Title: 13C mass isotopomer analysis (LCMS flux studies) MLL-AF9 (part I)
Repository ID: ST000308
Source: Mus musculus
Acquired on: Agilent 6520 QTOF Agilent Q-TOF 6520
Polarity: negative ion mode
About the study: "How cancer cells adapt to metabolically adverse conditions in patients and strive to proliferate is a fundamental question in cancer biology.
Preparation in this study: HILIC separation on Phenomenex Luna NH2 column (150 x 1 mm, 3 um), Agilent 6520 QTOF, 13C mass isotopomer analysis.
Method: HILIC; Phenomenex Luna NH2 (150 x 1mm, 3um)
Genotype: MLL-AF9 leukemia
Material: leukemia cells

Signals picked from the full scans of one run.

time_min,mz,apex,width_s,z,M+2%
2.87,476.277,1.8e4,9,1,-
2.87,282.044,6.2e3,24,-,-
2.89,436.282,2.8e5,10,1,-
2.89,478.293,6.1e4,10,1,-
2.89,494.242,7.6e3,12,-,-
2.91,297.152,3.2e4,8,1,6
2.92,717.471,3.0e4,10,1,-
2.92,450.278,1.1e4,5,-,-
2.92,917.601,8.8e3,8,1,27
2.94,480.309,3.8e5,11,1,6
2.94,452.278,1.2e5,10,1,7
2.94,464.314,9.7e4,12,1,-
2.94,743.489,3.7e4,11,1,-
2.94,538.267,1.1e4,13,1,38
2.94,961.628,6.3e3,9,1,25
2.97,769.504,3.2e4,14,1,-
2.99,438.297,4.5e4,13,1,16
3.01,793.503,4.7e4,18,1,-
3.02,209.084,1.6e4,10,1,10
3.04,819.519,1.7e5,12,1,17
3.06,466.326,2.0e4,13,1,17
3.11,327.234,9.7e3,12,1,-
3.11,329.255,5.9e3,12,1,29
3.16,795.517,2.5e4,24,1,-
3.17,307.262,8.7e3,12,1,-
3.19,303.231,2.0e4,11,1,-
3.21,363.325,1.2e4,13,1,-
3.21,309.279,8.0e3,12,1,-
3.21,207.138,7.8e3,12,1,-
3.24,745.502,1.1e5,17,1,13
3.24,281.247,1.1e5,12,1,-
3.24,719.486,3.2e4,16,1,13
3.24,319.239,6.8e3,12,1,39
3.24,374.298,5.9e3,15,1,-
3.26,283.264,8.4e5,12,1,2
3.27,311.294,1.2e4,16,1,-
3.27,379.251,7.4e3,13,1,16
3.29,279.232,2.2e4,12,1,-
3.29,373.294,1.5e4,14,-,-
3.29,269.247,1.3e4,13,1,-
3.32,771.518,8.0e4,19,1,-
3.34,255.232,4.7e5,13,1,3
3.36,797.534,2.2e4,23,1,19
3.37,253.216,2.0e4,14,1,-
3.37,473.383,7.8e3,32,-,-
3.37,451.336,7.6e3,37,-,-
3.41,241.216,1.3e4,14,1,-
3.44,736.511,5.8e3,28,1,-
3.46,449.339,2.0e4,39,1,-
3.46,365.341,1.8e4,18,1,-
3.46,822.566,1.3e4,53,-,-
3.46,555.272,6.9e3,15,1,22
3.47,511.302,1.4e4,16,-,-
3.47,726.542,6.9e3,99,-,-
3.49,227.201,2.9e4,16,1,-
3.51,509.287,2.2e4,16,1,-
3.52,339.326,6.0e3,21,1,-
3.54,712.470,1.3e4,27,1,52
3.56,217.038,5.7e4,54,1,-
3.56,824.572,7.0e3,58,-,-
3.59,507.271,7.2e3,17,1,-
3.61,219.036,2.0e4,52,-,-
3.61,823.569,9.2e3,47,-,-
3.62,483.271,1.5e4,17,1,18
3.66,762.526,9.2e3,32,-,-
3.66,243.159,6.2e3,20,-,-
3.67,738.486,2.8e4,32,1,47
3.74,199.169,7.8e3,21,-,-
3.77,788.537,8.4e3,40,1,-
3.79,719.486,1.6e4,21,-,-
3.81,131.089,1.1e4,34,-,-
3.82,721.498,9.5e3,28,1,26
3.84,764.501,2.7e4,44,1,47
3.86,130.086,1.3e5,34,-,-
3.91,747.517,3.7e4,32,1,14
3.94,773.533,7.6e4,31,1,14
4.01,293.175,1.8e4,23,1,-
4.07,171.138,8.3e3,29,1,-
4.26,466.167,8.5e3,65,-,-
4.29,157.122,3.1e4,27,1,-
4.29,600.233,7.1e3,67,-,-
4.29,367.357,7.0e3,33,-,-
4.31,407.155,6.1e3,64,-,-
4.32,791.520,5.8e3,69,-,-
4.36,405.154,4.6e4,65,1,-
4.37,599.231,1.3e4,69,-,-
4.37,285.098,9.6e3,68,-,-
4.39,465.166,2.5e4,62,-,-
4.41,790.517,1.2e4,69,-,-
4.41,271.100,6.5e3,64,-,-
4.44,525.142,7.3e3,53,1,-
4.52,192.048,1.3e5,28,1,5
4.52,369.067,7.6e3,29,1,44
4.54,333.090,1.0e5,29,1,7
4.54,289.100,2.8e4,28,1,8
4.57,466.161,7.4e3,7,-,-
4.67,143.107,5.8e3,36,-,-
4.76,164.070,3.8e4,24,1,2
4.79,116.071,1.2e4,41,1,-
4.79,491.340,6.9e3,40,1,-
4.92,203.082,1.1e4,20,1,-
4.97,750.530,9.7e3,52,-,-
4.99,857.519,5.6e4,33,1,-
4.99,883.534,4.4e4,35,1,-
5.02,597.303,1.1e4,39,1,-
5.02,148.043,8.1e3,31,-,-
5.06,809.510,8.5e3,40,-,-
5.07,747.518,1.2e5,40,1,20
5.07,751.533,7.2e3,46,-,-
5.09,721.502,1.2e4,44,1,29
5.11,599.319,3.9e4,37,1,9
5.12,807.503,4.5e4,36,1,-
5.17,571.288,9.5e3,46,-,-
5.19,833.519,6.1e4,40,1,20
5.21,228.080,6.2e3,28,1,-
5.24,859.532,2.3e4,56,1,20
5.24,125.017,9.8e3,30,1,7
5.24,179.055,6.2e3,51,-,-
5.26,761.578,2.1e4,45,1,-
5.29,840.555,6.2e3,111,-,-
5.31,738.544,4.0e4,88,-,-
5.32,774.537,1.2e4,50,-,-
5.32,217.030,6.4e3,49,-,-
5.34,687.549,7.6e3,44,1,-
5.36,739.544,4.2e4,66,-,-
5.37,737.537,8.0e4,50,-,-
5.37,773.533,2.6e4,48,-,-
5.37,477.370,8.5e3,62,1,-
5.37,763.588,6.6e3,66,-,-
5.44,215.032,1.3e4,48,-,-
5.44,869.554,1.0e4,45,-,-
5.44,843.542,8.7e3,67,-,-
5.47,135.030,3.9e4,29,1,1
5.57,734.534,6.5e4,74,1,-
5.57,114.055,2.7e4,38,-,-
5.57,775.547,1.7e4,61,1,19
5.59,740.532,2.5e4,84,1,-
5.66,717.435,6.4e3,51,-,-
5.77,736.538,4.5e4,92,-,-
5.79,716.439,6.2e3,42,-,-
5.84,715.434,1.3e4,55,-,-
5.89,716.515,6.9e3,24,-,-
5.92,764.553,7.7e3,67,-,-
5.97,716.499,7.3e3,7,-,-
6.04,766.516,7.9e4,62,1,-
6.04,769.519,1.4e4,66,-,-
6.04,742.540,1.2e4,123,-,-
6.06,909.550,8.1e3,42,1,-
6.09,768.516,3.8e4,62,-,-
6.09,770.523,5.8e3,61,1,-
6.14,790.560,2.7e4,70,-,-
6.17,996.011,1.2e4,10,-,-
6.26,791.563,1.3e4,67,-,-
6.51,130.050,2.8e4,47,-,-
6.56,192.066,2.5e4,15,1,-
6.59,267.073,2.2e4,46,1,-
6.64,816.569,3.2e4,82,-,-
6.71,792.533,7.1e4,74,1,46
6.71,465.168,7.9e3,85,-,-
6.77,817.572,1.5e4,85,-,-
6.92,842.578,9.3e3,106,-,-
7.01,818.553,2.0e4,71,1,-
7.04,190.053,1.1e4,11,1,14
7.04,175.042,9.0e3,319,-,-
7.11,166.017,9.9e3,14,-,-
7.11,820.551,9.0e3,92,-,-
7.14,294.069,7.1e3,31,1,-
7.14,241.118,6.0e3,13,-,-
7.22,242.079,2.0e4,36,-,-
7.22,292.071,1.8e4,34,1,-
7.27,180.065,2.4e4,37,1,-
7.27,316.115,7.1e3,38,1,-
7.39,381.108,2.1e4,28,1,-
7.41,881.569,1.3e4,28,1,26
7.42,907.585,6.1e3,30,1,-
7.49,124.007,6.3e5,21,1,5
7.49,249.020,2.1e4,14,1,11
7.49,271.003,2.1e4,21,1,11
7.51,499.050,1.4e4,13,1,-
7.69,596.524,6.5e3,74,-,-
7.89,572.481,3.3e5,81,-,-
7.91,810.521,1.0e4,112,-,-
7.92,886.553,6.3e4,101,-,-
7.96,835.534,1.1e5,95,-,-
7.97,885.550,1.2e5,100,-,-
7.99,754.535,8.0e3,76,-,-
8.01,836.537,5.2e4,96,1,12
8.01,862.553,5.0e4,73,-,-
8.01,579.501,6.7e3,87,-,-
8.02,580.509,8.1e3,214,-,-
8.06,576.493,2.1e4,213,-,-
8.07,861.550,1.0e5,73,-,-
8.09,573.484,1.2e5,82,-,-
8.09,575.483,4.7e4,86,-,-
8.09,578.502,1.2e4,204,-,-
8.11,809.518,2.1e4,97,-,-
8.11,320.124,8.3e3,31,1,-
8.12,887.559,3.1e4,99,-,-
8.12,863.556,1.9e4,75,1,-
8.12,676.459,7.3e3,79,-,-
8.14,752.538,1.5e4,79,1,-
8.16,802.571,1.1e4,129,-,-
8.16,821.559,7.9e3,70,-,-
8.17,782.502,1.3e4,29,1,-
8.19,574.480,1.3e5,86,-,-
8.19,647.464,1.1e4,69,1,15
8.19,577.497,9.1e3,212,-,-
8.21,659.538,9.2e3,62,-,-
8.22,888.573,1.2e4,88,1,-
8.26,775.549,4.1e4,79,1,19
8.26,367.243,8.4e3,197,-,-
8.26,673.481,8.0e3,66,-,-
8.31,300.038,1.4e5,12,1,7
8.31,118.050,2.5e4,26,-,-
8.32,985.577,7.1e3,24,1,31
8.32,984.573,5.8e3,24,-,-
8.34,216.067,1.2e4,17,-,-
8.34,959.568,7.8e3,25,1,75
8.34,933.552,7.4e3,25,1,82
8.37,218.075,7.9e3,15,-,-
8.37,983.569,7.0e3,23,-,-
8.39,223.018,1.7e4,22,-,-
8.41,298.988,6.5e3,20,-,-
8.42,732.481,1.6e4,39,1,-
8.42,221.011,1.4e4,23,1,-
8.47,247.038,7.9e3,9,-,-
8.51,189.048,3.7e4,19,-,-
8.51,187.041,3.3e4,19,-,-
8.51,186.044,7.4e3,20,-,-
8.51,190.054,7.1e3,17,-,-
8.52,186.112,1.6e4,25,-,-
8.52,191.054,1.1e4,18,-,-
8.54,188.049,1.4e4,21,-,-
8.56,758.497,2.4e4,46,-,-
8.56,784.513,8.3e3,64,-,-
8.67,759.500,1.1e4,47,1,-
8.76,203.019,1.2e4,34,1,37
8.84,127.051,6.9e4,30,-,-
8.86,145.061,8.0e5,31,1,1
8.86,738.508,1.4e4,163,-,-
8.87,109.040,6.3e3,33,-,-
8.89,524.298,6.5e4,14,1,6
8.92,325.032,9.7e3,195,-,-
8.92,764.527,8.9e3,151,-,-
8.96,746.512,1.0e4,145,1,-
8.96,779.556,8.4e3,127,-,-
9.07,804.566,7.7e3,168,1,-
9.14,218.102,1.8e4,37,-,-
9.14,739.513,7.3e3,164,-,-
9.17,778.553,1.7e4,127,-,-
9.17,780.549,8.9e3,134,-,-
9.17,673.480,8.1e3,96,-,-
9.22,647.464,1.2e4,97,1,13
9.26,496.266,7.2e3,15,1,9
9.34,838.398,1.9e4,48,-,-
9.46,128.034,2.7e5,37,1,-
9.46,839.401,8.6e3,51,1,-
9.47,834.529,2.2e4,78,-,-
9.49,178.050,7.8e3,32,1,-
9.56,131.045,1.4e5,23,1,2
9.56,113.035,2.8e4,23,-,-
9.57,114.020,1.8e4,23,-,-
9.64,714.507,1.0e4,127,-,-
9.86,154.061,2.8e4,41,-,-
9.86,217.082,9.8e3,41,1,-
9.87,203.066,9.5e3,39,1,-
9.91,740.520,6.1e3,124,1,-
9.92,249.032,7.0e3,194,-,-
9.96,187.071,1.4e4,40,-,-
9.96,194.039,9.7e3,47,-,-
9.99,219.091,8.4e3,40,-,-
10.01,192.033,1.9e4,43,-,-
10.09,173.056,6.3e3,44,-,-
10.14,247.040,1.3e4,318,1,-
10.16,214.047,5.7e4,18,1,3
10.31,350.108,6.6e3,78,1,-
10.44,135.029,1.9e4,53,-,-
10.52,722.511,7.0e3,233,-,-
10.56,810.528,7.6e3,116,1,-
11.14,245.042,9.6e3,20,-,-
11.14,59.014,8.9e3,65,-,-
11.19,266.802,7.0e3,46,-,-
11.21,270.797,7.0e3,49,-,-
11.22,141.016,3.5e4,58,-,-
11.27,268.800,1.1e4,47,-,-
11.29,92.928,6.4e3,51,-,-
11.31,380.256,5.9e3,12,1,18
11.47,151.025,3.4e4,22,1,-
11.52,330.918,8.2e3,151,-,-
11.69,245.042,2.8e4,8,1,-
11.79,195.050,5.2e4,9,1,2
11.82,286.911,7.2e3,95,1,54
11.84,232.923,2.0e4,96,-,-
11.96,308.097,1.9e4,9,1,27
12.06,195.050,2.4e4,10,1,-
12.07,258.920,2.4e4,146,-,-
12.07,290.087,1.6e4,8,1,-
12.07,326.062,6.5e3,7,-,-
12.29,312.907,8.7e3,105,-,-
12.29,257.924,6.2e3,138,-,-
12.41,287.052,1.5e4,9,-,-
12.41,111.019,6.9e3,9,1,-
12.49,794.547,8.1e3,165,1,-
12.51,193.034,1.5e4,9,1,16
12.64,167.020,5.7e4,7,1,-
12.64,131.081,8.0e3,36,-,-
12.66,173.103,3.5e4,39,-,-
12.77,172.957,1.3e4,82,-,-
12.77,333.059,7.5e3,9,-,-
12.82,154.946,6.2e3,81,-,-
12.86,217.002,1.5e4,218,-,-
12.86,146.866,7.0e3,100,-,-
12.87,336.897,7.5e3,58,1,18
12.87,144.869,7.2e3,96,-,-
12.89,208.933,1.2e4,88,-,-
12.99,189.988,1.2e4,8,1,39
13.01,132.030,3.1e5,8,1,8
13.01,287.049,2.9e4,6,1,20
13.01,115.003,2.0e4,9,-,-
13.01,205.953,9.5e3,8,1,36
13.01,88.040,7.9e3,9,1,-
13.01,114.019,7.7e3,9,-,-
13.06,301.064,2.2e4,7,1,18
13.12,206.003,1.3e4,13,1,12
13.14,146.045,1.0e6,12,1,9
13.14,128.034,1.6e5,12,1,9
13.14,331.046,2.4e4,11,1,20
13.14,337.062,1.3e4,10,1,-
13.14,102.055,1.1e4,12,1,-
13.14,353.028,1.0e4,9,1,-
13.16,315.080,5.4e4,10,1,18
13.16,204.003,3.0e4,13,-,-
13.19,168.026,1.9e4,13,1,10
13.19,219.969,1.0e4,17,-,-
13.32,441.131,2.2e4,76,1,47
13.32,519.109,8.4e3,75,1,53
13.34,325.031,6.2e3,77,1,-
13.44,540.053,2.5e4,9,1,29
13.46,247.040,9.1e3,77,-,-
13.49,523.076,2.0e4,9,1,42
13.89,312.907,8.8e3,55,-,-
13.94,336.897,9.0e3,45,-,-
13.95,208.933,1.5e4,56,-,-
13.97,146.866,7.9e3,74,-,-
13.97,286.911,6.7e3,55,-,-
13.99,903.463,1.2e4,26,2,-
13.99,154.946,8.6e3,55,-,-
14.00,210.931,6.8e3,56,-,-
14.04,232.923,2.1e4,54,-,-
14.04,634.245,9.4e3,119,-,-
14.05,172.957,1.5e4,59,-,-
14.05,904.466,7.5e3,32,1,-
14.09,616.234,1.3e4,130,-,-
14.09,330.918,8.4e3,60,-,-
14.12,257.924,6.2e3,57,-,-
14.14,258.920,2.6e4,61,-,-
14.14,144.869,6.9e3,76,-,-
14.24,445.052,3.0e4,7,1,-
14.25,289.114,3.1e4,8,1,8
14.27,249.052,2.0e4,13,1,11
14.32,218.034,1.3e4,15,1,37
14.32,242.079,6.4e3,19,1,-
14.34,168.042,5.0e4,15,1,1
14.45,467.276,6.7e3,10,1,-
14.45,469.284,6.2e3,11,-,-
14.49,409.235,2.1e4,8,1,16
14.50,437.265,6.0e3,10,1,25
14.52,824.379,9.1e4,7,1,11
14.52,395.255,3.1e4,8,1,15
14.52,984.465,1.6e4,8,1,18
14.52,491.726,8.8e3,8,2,-
14.54,854.390,1.4e4,9,1,15
14.54,379.998,1.4e4,16,1,43
14.54,177.032,6.5e3,15,-,-
14.54,344.029,6.1e3,15,-,-
14.55,651.107,1.3e4,12,1,25
14.55,128.034,1.2e4,17,-,-
14.55,288.064,1.0e4,15,1,11
14.57,306.075,1.7e6,14,1,7
14.57,272.087,7.0e4,14,1,-
14.57,328.057,3.8e4,15,1,9
14.57,143.045,1.8e4,14,1,-
14.57,635.142,1.4e4,10,1,19
14.57,254.076,9.5e3,15,1,-
14.59,228.098,1.1e4,14,-,-
14.59,423.286,7.2e3,13,1,20
14.59,260.087,7.1e3,15,-,-
14.59,366.041,6.0e3,12,-,-
14.60,628.292,5.8e3,7,1,14
14.65,140.010,8.2e3,13,-,-
14.67,616.234,7.6e3,108,-,-
14.67,615.263,6.8e3,9,-,-
14.72,479.164,6.9e3,9,1,-
14.74,318.075,2.7e4,19,-,-
14.74,274.086,8.5e3,22,-,-
14.75,353.047,4.4e4,8,-,-
14.75,454.110,2.2e4,10,1,15
14.75,354.051,2.1e4,11,1,28
14.77,259.127,6.5e3,7,-,-
14.82,307.100,6.9e4,4,-,-
